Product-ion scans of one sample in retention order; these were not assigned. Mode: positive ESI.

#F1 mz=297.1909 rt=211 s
m/z 89.0597 RelativeIntensity 1.00 / m/z 133.0860 RelativeIntensity 0.47 / m/z 133.1010 RelativeIntensity 0.41 / m/z 139.0754 RelativeIntensity 0.46 / m/z 145.1012 RelativeIntensity 0.46
m/z 167.0702 RelativeIntensity 0.49 / m/z 173.0959 RelativeIntensity 0.48 / m/z 177.0911 RelativeIntensity 0.44 / m/z 187.1114 RelativeIntensity 0.42 / m/z 191.1065 RelativeIntensity 0.52
m/z 205.0857 RelativeIntensity 0.43 / m/z 215.1064 RelativeIntensity 0.55 / m/z 219.0998 RelativeIntensity 0.38 / m/z 233.0800 RelativeIntensity 0.43 / m/z 233.1147 RelativeIntensity 0.61
m/z 261.1141 RelativeIntensity 0.49 / m/z 279.1321 RelativeIntensity 0.95 / m/z 280.1177 RelativeIntensity 0.65

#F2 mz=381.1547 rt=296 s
m/z 173.0960 RelativeIntensity 0.38 / m/z 183.1168 RelativeIntensity 0.41 / m/z 185.1322 RelativeIntensity 0.53 / m/z 215.1068 RelativeIntensity 0.44 / m/z 229.1223 RelativeIntensity 0.52
m/z 243.1384 RelativeIntensity 0.41 / m/z 257.1175 RelativeIntensity 0.46 / m/z 271.1328 RelativeIntensity 0.81 / m/z 275.1281 RelativeIntensity 0.45 / m/z 289.1440 RelativeIntensity 0.43
m/z 299.1281 RelativeIntensity 0.63 / m/z 303.1234 RelativeIntensity 0.40 / m/z 317.1385 RelativeIntensity 0.97 / m/z 335.1494 RelativeIntensity 0.51 / m/z 345.1331 RelativeIntensity 0.66
m/z 345.1703 RelativeIntensity 0.49 / m/z 363.1443 RelativeIntensity 1.00 / m/z 363.1826 RelativeIntensity 0.37

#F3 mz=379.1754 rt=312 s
m/z 109.0648 RelativeIntensity 0.29 / m/z 227.1072 RelativeIntensity 0.32 / m/z 241.1220 RelativeIntensity 0.34 / m/z 255.1382 RelativeIntensity 0.33 / m/z 269.1180 RelativeIntensity 0.32
m/z 269.1523 RelativeIntensity 0.36 / m/z 287.1284 RelativeIntensity 0.32 / m/z 297.1486 RelativeIntensity 0.55 / m/z 301.1432 RelativeIntensity 0.27 / m/z 315.1227 RelativeIntensity 0.49
m/z 315.1589 RelativeIntensity 0.59 / m/z 333.1339 RelativeIntensity 0.35 / m/z 333.1698 RelativeIntensity 0.32 / m/z 343.1163 RelativeIntensity 0.32 / m/z 343.1550 RelativeIntensity 0.56
m/z 361.1278 RelativeIntensity 0.44 / m/z 361.1662 RelativeIntensity 0.73 / m/z 379.1776 RelativeIntensity 1.00

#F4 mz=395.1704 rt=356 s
m/z 107.0857 RelativeIntensity 0.43 / m/z 109.0649 RelativeIntensity 0.41 / m/z 111.0440 RelativeIntensity 0.38 / m/z 213.1118 RelativeIntensity 0.45 / m/z 214.1154 RelativeIntensity 0.76
m/z 229.1227 RelativeIntensity 0.40 / m/z 271.1334 RelativeIntensity 0.45 / m/z 285.1488 RelativeIntensity 0.47 / m/z 289.1439 RelativeIntensity 0.39 / m/z 303.1595 RelativeIntensity 0.44
m/z 313.1439 RelativeIntensity 0.60 / m/z 317.1385 RelativeIntensity 0.45 / m/z 331.1539 RelativeIntensity 0.85 / m/z 349.1653 RelativeIntensity 0.38 / m/z 359.1490 RelativeIntensity 0.64
m/z 360.1790 RelativeIntensity 0.82 / m/z 377.1566 RelativeIntensity 0.79 / m/z 395.1662 RelativeIntensity 1.00

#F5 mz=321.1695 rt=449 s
m/z 95.0854 RelativeIntensity 0.09 / m/z 107.0855 RelativeIntensity 0.08 / m/z 119.0854 RelativeIntensity 0.07 / m/z 133.1011 RelativeIntensity 0.07 / m/z 145.1012 RelativeIntensity 0.08
m/z 159.1168 RelativeIntensity 0.07 / m/z 171.1166 RelativeIntensity 0.07 / m/z 215.1433 RelativeIntensity 0.06 / m/z 243.1379 RelativeIntensity 0.08 / m/z 247.1726 RelativeIntensity 0.08
m/z 257.1536 RelativeIntensity 0.14 / m/z 261.1483 RelativeIntensity 0.07 / m/z 275.1640 RelativeIntensity 0.12 / m/z 285.1484 RelativeIntensity 0.08 / m/z 285.1845 RelativeIntensity 0.08
m/z 303.1588 RelativeIntensity 0.17 / m/z 303.1952 RelativeIntensity 0.09 / m/z 321.1674 RelativeIntensity 1.00

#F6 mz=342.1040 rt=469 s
m/z 266.9987 RelativeIntensity 0.03 / m/z 268.9785 RelativeIntensity 0.10 / m/z 282.0461 RelativeIntensity 0.05 / m/z 283.0302 RelativeIntensity 0.04 / m/z 284.0259 RelativeIntensity 0.15
m/z 285.0098 RelativeIntensity 0.36 / m/z 300.2160 RelativeIntensity 0.04 / m/z 303.0198 RelativeIntensity 0.04 / m/z 308.0625 RelativeIntensity 0.08 / m/z 324.0934 RelativeIntensity 1.00
m/z 342.1042 RelativeIntensity 0.07

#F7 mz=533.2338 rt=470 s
m/z 119.0492 RelativeIntensity 0.04 / m/z 192.1380 RelativeIntensity 0.12 / m/z 268.9786 RelativeIntensity 0.05 / m/z 284.0259 RelativeIntensity 0.06 / m/z 285.0098 RelativeIntensity 0.23
m/z 308.0619 RelativeIntensity 0.04 / m/z 324.0934 RelativeIntensity 1.00 / m/z 342.1041 RelativeIntensity 0.32

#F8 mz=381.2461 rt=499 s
m/z 79.0545 RelativeIntensity 0.14 / m/z 81.0700 RelativeIntensity 0.21 / m/z 93.0698 RelativeIntensity 0.23 / m/z 95.0855 RelativeIntensity 0.23 / m/z 97.0651 RelativeIntensity 0.15
m/z 105.0698 RelativeIntensity 0.16 / m/z 107.0856 RelativeIntensity 0.20 / m/z 109.0648 RelativeIntensity 0.16 / m/z 109.1012 RelativeIntensity 0.15 / m/z 119.0855 RelativeIntensity 0.19
m/z 121.0650 RelativeIntensity 0.12 / m/z 121.1011 RelativeIntensity 0.22 / m/z 123.0803 RelativeIntensity 0.13 / m/z 133.1014 RelativeIntensity 0.16 / m/z 149.0961 RelativeIntensity 0.12
m/z 159.1170 RelativeIntensity 0.12 / m/z 177.1271 RelativeIntensity 0.18 / m/z 381.2505 RelativeIntensity 1.00

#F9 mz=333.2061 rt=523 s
m/z 81.0701 RelativeIntensity 0.24 / m/z 91.0543 RelativeIntensity 0.21 / m/z 93.0702 RelativeIntensity 0.21 / m/z 95.0855 RelativeIntensity 0.34 / m/z 107.0856 RelativeIntensity 0.30
m/z 109.0649 RelativeIntensity 0.20 / m/z 119.0854 RelativeIntensity 0.24 / m/z 121.1012 RelativeIntensity 0.22 / m/z 123.0802 RelativeIntensity 0.25 / m/z 133.1011 RelativeIntensity 0.26
m/z 159.1167 RelativeIntensity 0.24 / m/z 173.1324 RelativeIntensity 0.32 / m/z 231.1380 RelativeIntensity 0.26 / m/z 269.1890 RelativeIntensity 0.22 / m/z 287.2003 RelativeIntensity 0.29
m/z 297.1846 RelativeIntensity 0.20 / m/z 315.1957 RelativeIntensity 0.57 / m/z 333.2035 RelativeIntensity 1.00

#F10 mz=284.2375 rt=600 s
m/z 95.0855 RelativeIntensity 0.01 / m/z 105.0335 RelativeIntensity 0.04 / m/z 109.1012 RelativeIntensity 0.01 / m/z 133.1012 RelativeIntensity 0.02 / m/z 149.0597 RelativeIntensity 0.26
m/z 157.0887 RelativeIntensity 0.02 / m/z 195.1378 RelativeIntensity 0.02 / m/z 228.1748 RelativeIntensity 0.01 / m/z 239.2366 RelativeIntensity 0.02 / m/z 249.1852 RelativeIntensity 0.01
m/z 267.1956 RelativeIntensity 0.02 / m/z 284.2372 RelativeIntensity 1.00

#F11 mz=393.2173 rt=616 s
m/z 81.0702 RelativeIntensity 0.12 / m/z 93.0697 RelativeIntensity 0.15 / m/z 95.0856 RelativeIntensity 0.16 / m/z 107.0856 RelativeIntensity 0.18 / m/z 109.1012 RelativeIntensity 0.19
m/z 119.0857 RelativeIntensity 0.13 / m/z 121.1016 RelativeIntensity 0.14 / m/z 123.0803 RelativeIntensity 0.15 / m/z 123.1166 RelativeIntensity 0.10 / m/z 125.0597 RelativeIntensity 0.12
m/z 133.1011 RelativeIntensity 0.15 / m/z 135.0801 RelativeIntensity 0.09 / m/z 159.1166 RelativeIntensity 0.10 / m/z 163.0748 RelativeIntensity 0.09 / m/z 176.1072 RelativeIntensity 0.13
m/z 244.0966 RelativeIntensity 0.17 / m/z 360.0293 RelativeIntensity 0.14 / m/z 393.2170 RelativeIntensity 1.00

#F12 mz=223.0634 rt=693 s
m/z 95.0853 RelativeIntensity 0.26 / m/z 107.0856 RelativeIntensity 0.42 / m/z 109.0648 RelativeIntensity 0.19 / m/z 109.1012 RelativeIntensity 0.21 / m/z 121.1014 RelativeIntensity 0.15
m/z 129.0370 RelativeIntensity 0.16 / m/z 135.1154 RelativeIntensity 0.19 / m/z 145.1015 RelativeIntensity 0.23 / m/z 163.1495 RelativeIntensity 0.19 / m/z 164.0810 RelativeIntensity 0.24
m/z 165.1273 RelativeIntensity 0.19 / m/z 209.0118 RelativeIntensity 0.19 / m/z 223.0634 RelativeIntensity 1.00

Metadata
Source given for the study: environmental samples
Mass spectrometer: Q Exactive
Study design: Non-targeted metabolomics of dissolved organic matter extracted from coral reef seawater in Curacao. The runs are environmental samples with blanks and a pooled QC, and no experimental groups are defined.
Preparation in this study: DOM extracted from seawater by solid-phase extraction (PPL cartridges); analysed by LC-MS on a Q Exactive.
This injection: method: Q Exactive LC-MS; extract: solid-phase extraction (PPL); material: coral reef seawater dissolved organic matter; setting: coral reef
Data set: DOM - Curacao Coral Reef
Tags: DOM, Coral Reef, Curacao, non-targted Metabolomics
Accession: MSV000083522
